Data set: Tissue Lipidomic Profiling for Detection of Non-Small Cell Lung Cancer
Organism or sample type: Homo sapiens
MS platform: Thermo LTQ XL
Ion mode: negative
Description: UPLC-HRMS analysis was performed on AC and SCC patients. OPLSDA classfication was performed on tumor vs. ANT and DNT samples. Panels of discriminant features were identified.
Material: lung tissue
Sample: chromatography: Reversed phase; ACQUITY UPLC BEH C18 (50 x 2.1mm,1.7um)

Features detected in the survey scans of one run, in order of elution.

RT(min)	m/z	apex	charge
1.04	239.0587	1.6e5	-
1.04	660.3507	1.6e5	-
1.04	469.2825	1.5e5	-
1.04	370.2954	1.4e5	-
1.04	548.2981	1.4e5	-
1.04	737.3502	1.4e5	-
1.04	566.3088	1.2e5	-
1.04	610.3357	1.2e5	-
1.04	738.4190	1.0e5	-
1.04	745.4121	9.3e4	-
1.04	800.4351	8.7e4	-
1.04	932.4766	8.5e4	-
1.04	567.2927	8.1e4	-
1.04	705.3812	7.9e4	-
1.04	653.3655	7.9e4	-
1.04	668.3780	7.9e4	-
1.04	590.3092	7.1e4	-
1.04	503.2603	7.1e4	-
1.05	648.3507	2.9e5	-
1.05	423.2508	2.9e5	-
1.05	720.4078	2.4e5	1
1.05	460.2825	2.3e5	1
1.05	760.4028	1.8e5	-
1.05	666.3617	1.8e5	-
1.05	890.4668	1.7e5	-
1.05	678.3617	1.6e5	-
1.05	734.3877	1.5e5	-
1.05	914.4676	8.3e4	-
1.05	870.4393	7.9e4	-
1.05	890.5389	7.9e4	-
1.05	238.8909	6.4e4	-
1.05	676.3455	6.4e4	-
1.07	391.2245	5.7e5	1
1.07	1035.6617	5.2e5	1
1.07	584.3558	4.5e5	1
1.07	447.0630	4.0e5	1
1.07	585.3036	3.0e5	-
1.07	676.3824	2.7e5	1
1.07	662.3663	2.7e5	-
1.07	732.4081	1.9e5	-
1.07	535.3031	1.8e5	-
1.07	544.3050	1.7e5	-
1.07	656.3782	1.5e5	-
1.07	409.2355	1.5e5	-
1.07	624.2910	1.4e5	-
1.07	225.0065	1.2e5	-
1.07	689.3856	1.2e5	-
1.07	682.3928	1.1e5	-
1.07	106.0030	1.1e5	-
1.07	742.9442	1.0e5	-
1.07	383.3271	7.1e4	-
1.07	135.0833	6.7e4	-
1.07	825.4021	6.6e4	-
1.07	762.3850	6.1e4	-
1.09	664.3829	5.7e5	1
1.09	592.3246	5.5e5	1
1.09	608.3183	5.5e5	1
1.09	624.3505	4.3e5	1
1.09	557.3067	2.4e5	-
1.09	872.4558	1.8e5	-
1.09	568.3251	1.6e5	-
1.09	947.6095	1.6e5	-
1.09	651.3699	1.5e5	-
1.09	841.4699	1.4e5	-
1.09	701.4252	1.4e5	-
1.09	776.4344	1.1e5	-
1.09	732.3732	1.0e5	-
1.09	483.3680	9.4e4	-
1.09	121.0391	9.0e4	-
1.09	542.3149	8.7e4	-
1.09	417.2785	6.3e4	-
1.09	694.3603	5.9e4	-
1.11	594.3404	5.7e5	1
1.11	655.4202	5.0e5	1
1.11	606.3404	3.8e5	1
1.11	556.3031	3.0e5	-
1.11	771.3913	1.9e5	-
1.11	257.2114	1.1e5	-
1.11	506.3238	1.1e5	-
1.11	774.4186	7.0e4	-
1.13	680.3772	3.5e5	1
1.13	703.4020	1.7e5	-
1.13	466.2772	1.7e5	-
1.13	480.2724	1.6e5	-
1.13	407.2362	1.5e5	-
1.13	802.4499	1.2e5	-
1.13	176.9607	8.0e4	-
1.15	690.3975	4.1e5	-
1.15	466.3096	3.3e5	-
1.15	493.0685	2.9e5	1
1.15	666.3987	2.8e5	-
1.15	536.2982	1.9e5	-
1.15	637.3929	1.6e5	-
1.15	546.2801	1.3e5	-
1.17	135.0289	5.1e5	-
1.17	753.3813	2.8e5	1
1.17	664.4178	1.5e5	-
1.17	123.9004	1.5e5	-
1.17	586.3101	1.2e5	-
1.17	225.0116	1.0e5	-
1.19	713.3507	2.4e5	-
1.19	384.2748	1.6e5	-
1.19	190.0133	1.4e5	-
1.19	122.0231	1.0e5	-
1.19	724.4058	9.4e4	-
1.21	504.3086	4.5e5	1
1.21	792.9400	3.4e5	-
1.21	660.3862	3.0e5	-
1.21	449.2662	2.9e5	-
1.21	706.3923	2.8e5	-
1.21	680.4131	2.7e5	-
1.21	889.4705	2.3e5	-
1.21	746.9359	2.3e5	-
1.21	507.2910	2.3e5	-
1.21	961.4925	2.2e5	-
1.21	580.3247	2.1e5	-
1.21	356.2799	2.0e5	-
1.21	922.5294	1.9e5	-
1.21	741.3800	1.6e5	-
1.21	413.2455	1.5e5	-
1.21	734.4232	1.4e5	-
1.21	764.4338	1.2e5	-
1.21	161.0090	1.1e5	-
1.21	683.3402	1.0e5	-
1.21	758.3863	1.0e5	-
1.21	786.4529	9.7e4	-
1.23	520.3029	5.5e5	1
1.23	578.3455	5.4e5	1
1.23	417.2402	4.3e5	-
1.23	704.4126	4.2e5	1
1.23	497.2872	4.0e5	1
1.23	614.3452	3.8e5	1
1.23	618.3404	3.6e5	1
1.23	684.3855	3.4e5	1
1.23	437.3624	2.8e5	-
1.23	642.3394	2.7e5	-
1.23	668.3887	2.4e5	1
1.23	630.3401	2.4e5	-
1.23	698.4261	2.1e5	-
1.23	900.4883	2.1e5	1
1.23	532.3029	2.1e5	-
1.23	716.3761	2.0e5	-
1.23	612.3296	2.0e5	-
1.23	898.4721	1.6e5	-
1.23	945.4956	1.5e5	-
1.23	916.4828	1.4e5	-
1.23	709.3888	1.4e5	-
1.23	463.3421	1.4e5	-
1.23	160.0138	1.3e5	-
1.23	724.3783	1.3e5	-
1.23	672.3515	1.2e5	-
1.23	702.3607	1.1e5	-
1.23	788.4343	9.6e4	-
1.25	312.2537	5.8e5	-
1.25	381.2306	5.5e5	-
1.25	337.2048	4.8e5	-
1.25	358.2414	4.3e5	-
1.25	873.4756	4.3e5	1
1.25	628.3608	3.9e5	1
1.25	433.2715	3.9e5	-
1.25	134.8633	3.8e5	-
1.25	644.3562	3.7e5	1
1.25	672.3867	3.6e5	-
1.25	637.3707	3.5e5	-
1.25	670.3706	3.4e5	1
1.25	682.3703	3.3e5	1
1.25	497.3475	3.2e5	-
1.25	668.3546	3.1e5	1
1.25	562.3143	3.1e5	-
1.25	558.3189	3.1e5	-
1.25	815.4709	2.9e5	-
1.25	362.2363	2.7e5	-
1.25	651.3502	2.5e5	-
1.25	552.3298	2.3e5	-
1.25	653.3640	2.1e5	-
1.25	821.5164	1.9e5	1
1.25	134.8931	1.9e5	-
1.25	550.3499	1.8e5	-
1.25	871.4611	1.7e5	-
1.25	762.4183	1.6e5	-
1.25	505.2764	1.6e5	-
1.25	867.4927	1.6e5	-
1.25	489.3575	1.6e5	-
1.25	159.0297	1.5e5	-
1.25	485.3475	1.5e5	-
1.25	395.2610	1.5e5	-
1.25	613.3595	1.3e5	-
1.25	491.3738	1.2e5	-
1.25	723.3701	1.2e5	-
1.25	714.3568	1.2e5	-
1.25	920.5135	1.1e5	-
1.25	881.4756	9.5e4	-
1.25	728.3772	9.5e4	-
1.27	377.2456	5.3e5	-
1.27	435.2871	5.2e5	-
1.27	622.3346	4.8e5	1
1.27	658.3711	4.0e5	1
1.27	546.3186	4.0e5	-
1.27	636.3505	3.9e5	-
1.27	139.0055	3.9e5	-
